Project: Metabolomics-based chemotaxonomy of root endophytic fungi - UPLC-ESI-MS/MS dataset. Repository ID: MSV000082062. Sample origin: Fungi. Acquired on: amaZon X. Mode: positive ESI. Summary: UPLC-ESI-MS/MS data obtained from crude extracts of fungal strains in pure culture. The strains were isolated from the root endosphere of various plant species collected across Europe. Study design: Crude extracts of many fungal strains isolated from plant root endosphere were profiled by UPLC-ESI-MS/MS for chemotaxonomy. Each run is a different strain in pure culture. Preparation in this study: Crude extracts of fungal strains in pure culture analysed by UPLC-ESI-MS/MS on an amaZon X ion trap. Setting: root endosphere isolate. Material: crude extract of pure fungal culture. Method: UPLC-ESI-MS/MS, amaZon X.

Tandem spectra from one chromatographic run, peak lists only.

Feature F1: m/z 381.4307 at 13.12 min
{185.0523, 999} {344.2100, 746} {353.1773, 216} {175.1411, 136}

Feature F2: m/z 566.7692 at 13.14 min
{387.0892, 999} {341.1556, 756} {388.0646, 360} {342.1817, 132} {507.0993, 81} {509.1051, 79} {415.0529, 65} {386.1097, 59} {359.0623, 53} {415.9505, 41} {489.1142, 37} {508.1214, 35} {417.0082, 33} {254.0451, 32} {491.1517, 25} {432.9940, 22}

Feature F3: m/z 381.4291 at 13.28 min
{362.0769, 999} {363.1418, 682} {320.0844, 212} {281.0215, 169} {343.1777, 159} {196.0213, 150} {361.1819, 144}

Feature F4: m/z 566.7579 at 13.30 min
{341.1290, 999} {311.2002, 716} {284.1697, 650} {387.0773, 620} {312.1635, 289} {549.3555, 234} {442.9311, 175} {434.0925, 168} {532.2877, 159} {548.3809, 149} {506.9723, 146} {533.5083, 144} {380.2417, 139} {387.9954, 135} {254.9221, 135} {509.1984, 131} {548.6024, 129} {482.9235, 126} {510.2888, 124} {517.9796, 123} {396.8372, 120} {342.1238, 114} {414.9997, 113} {490.0532, 112} {464.0766, 109} {417.0530, 106} {452.2577, 104} {470.9417, 97} {288.8970, 88} {547.0220, 88} {535.4562, 85} {309.2578, 85} {386.0844, 84} {459.0843, 84} {520.1154, 83} {389.3980, 83}

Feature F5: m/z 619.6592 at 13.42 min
{485.1650, 999} {419.0180, 913} {489.2111, 620} {617.3905, 468} {487.1604, 453} {486.1371, 425} {440.1784, 390} {436.9809, 356} {603.2219, 352} {360.1681, 303} {337.1701, 289} {491.1369, 281} {601.2352, 272} {235.9905, 256} {352.9451, 240} {582.2133, 232} {583.2573, 226} {425.1469, 216} {447.1332, 198} {278.9771, 184} {264.9702, 183} {495.1199, 179} {290.9282, 176} {282.0845, 173} {603.3995, 169} {420.0249, 165} {250.0530, 163} {343.1354, 149} {590.2718, 149} {483.1475, 149} {229.1142, 147} {340.1156, 139} {346.8659, 136} {342.1779, 135} {419.7094, 126} {242.8873, 125}

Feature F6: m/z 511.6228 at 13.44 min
{227.0025, 999} {448.0218, 509} {228.8964, 438} {326.8710, 432} {270.1191, 428} {494.9189, 412} {283.0817, 392} {185.0331, 386} {212.9805, 360} {480.8970, 347} {464.0136, 345} {450.2825, 331} {466.0530, 323} {351.8654, 319} {493.1512, 314} {164.8966, 261} {445.0843, 250} {477.2977, 234} {240.0529, 219} {309.8653, 213} {493.3234, 208} {337.9910, 194} {255.9903, 194} {375.3042, 192} {429.1481, 189} {405.2088, 187} {492.0690, 177} {424.2720, 173} {340.9589, 169} {398.9599, 155} {336.0140, 153} {227.9904, 146} {409.1779, 138} {453.2313, 137} {176.9118, 130} {467.1797, 127}

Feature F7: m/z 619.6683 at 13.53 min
{309.1664, 999} {445.0941, 546} {603.3151, 518} {362.9905, 380} {485.2405, 365} {572.2406, 359} {299.0532, 292} {406.0220, 271} {489.3188, 252} {518.3661, 246} {583.5226, 226} {467.0245, 213} {303.1468, 211} {598.1898, 210} {536.3528, 209} {478.1469, 206} {584.3975, 205} {447.1068, 193} {315.9280, 188} {477.1470, 185} {356.9601, 183} {242.9282, 179} {557.2405, 176} {498.1759, 174} {602.0271, 163} {276.9903, 161} {512.3418, 157} {263.2404, 156} {601.2736, 149} {617.5573, 145} {470.9287, 144} {431.9619, 141} {459.9596, 139} {601.0532, 138} {538.3970, 135} {560.2096, 135}

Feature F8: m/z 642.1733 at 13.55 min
{283.1202, 999} {284.1601, 448} {597.2529, 433} {464.1155, 253} {625.3985, 230} {575.0637, 215} {586.3922, 181} {538.0531, 172} {456.1780, 165} {572.6859, 145} {471.3989, 140} {572.1920, 136} {557.2092, 126} {553.2423, 121} {528.2332, 116} {501.0219, 115} {396.9455, 114} {220.8034, 113} {595.4695, 108} {625.1159, 102} {561.0400, 102} {640.4850, 101} {266.7407, 100} {621.2094, 97} {269.0851, 97} {292.7406, 96} {497.3783, 95} {413.2096, 94} {529.4604, 94} {598.4290, 94} {582.3652, 93} {288.8967, 92} {574.3339, 91} {249.0025, 91} {423.1162, 91} {587.2733, 90}

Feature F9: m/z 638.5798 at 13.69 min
{311.1678, 999} {283.1770, 798} {312.1281, 281} {636.4449, 109} {284.1719, 62} {310.6806, 43} {328.1773, 34} {586.4592, 33} {525.2665, 33} {502.1795, 32} {618.4090, 32} {613.6714, 30} {523.1782, 29} {619.5109, 29} {554.0560, 28} {628.7823, 27} {356.3345, 26} {282.7772, 24} {628.2888, 23} {603.2718, 22} {417.2091, 22} {259.0819, 22}

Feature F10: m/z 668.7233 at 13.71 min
{311.1084, 999} {283.1736, 579} {311.2306, 190} {312.1677, 182} {623.3176, 151} {280.9280, 140} {409.0531, 133} {284.0985, 118} {666.4424, 102} {584.1154, 88} {645.7098, 74} {606.1250, 72} {553.1016, 72} {631.6469, 68} {575.2336, 66} {651.6460, 63} {411.0843, 60} {607.3990, 59} {637.3043, 58} {400.1157, 57} {497.9296, 54} {555.2410, 53} {579.6466, 52} {633.2722, 52} {310.1780, 52} {250.8883, 51} {649.4381, 48} {534.2407, 47} {382.0221, 44} {605.4379, 44} {386.0214, 43} {622.0823, 42} {432.9909, 41} {527.0852, 40} {650.2439, 40} {297.0529, 40}

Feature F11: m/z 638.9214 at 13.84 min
{311.1348, 999} {283.1555, 707} {451.1155, 497} {312.1914, 396} {602.2543, 381} {591.5272, 379} {636.4597, 368} {620.5428, 349} {601.4381, 346} {628.1530, 290} {219.9279, 273} {549.2115, 268} {558.1588, 265} {619.3734, 240} {593.2410, 232} {452.1949, 206} {383.1725, 205} {579.7094, 202} {486.5224, 199} {605.3035, 181} {428.0842, 178} {427.0220, 176} {424.1470, 174} {358.9949, 174} {491.1625, 171} {557.0535, 170} {341.0676, 165} {328.9290, 163} {246.9906, 161} {431.1591, 157} {366.9590, 155} {267.9590, 149} {569.7114, 148} {339.0841, 147} {505.2103, 145} {408.2406, 145}

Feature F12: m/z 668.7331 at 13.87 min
{649.3621, 999} {585.1671, 504} {666.5779, 479} {565.1180, 446} {278.1155, 393} {284.2344, 387} {469.2404, 369} {411.1107, 364} {592.2409, 329} {652.2722, 316} {453.0232, 307} {283.1285, 301} {311.0839, 292} {537.3657, 259} {583.3225, 257} {650.7734, 253} {489.0846, 246} {333.0055, 239} {466.1465, 230} {622.3666, 204} {618.8342, 199} {399.3032, 197} {490.1162, 196} {621.5539, 193} {648.5539, 191} {530.1791, 189} {464.0692, 185} {539.9596, 181} {409.1781, 179} {466.9910, 179} {425.1505, 179} {375.0219, 177} {513.1158, 171} {358.9330, 165} {548.2094, 164} {410.0852, 150}
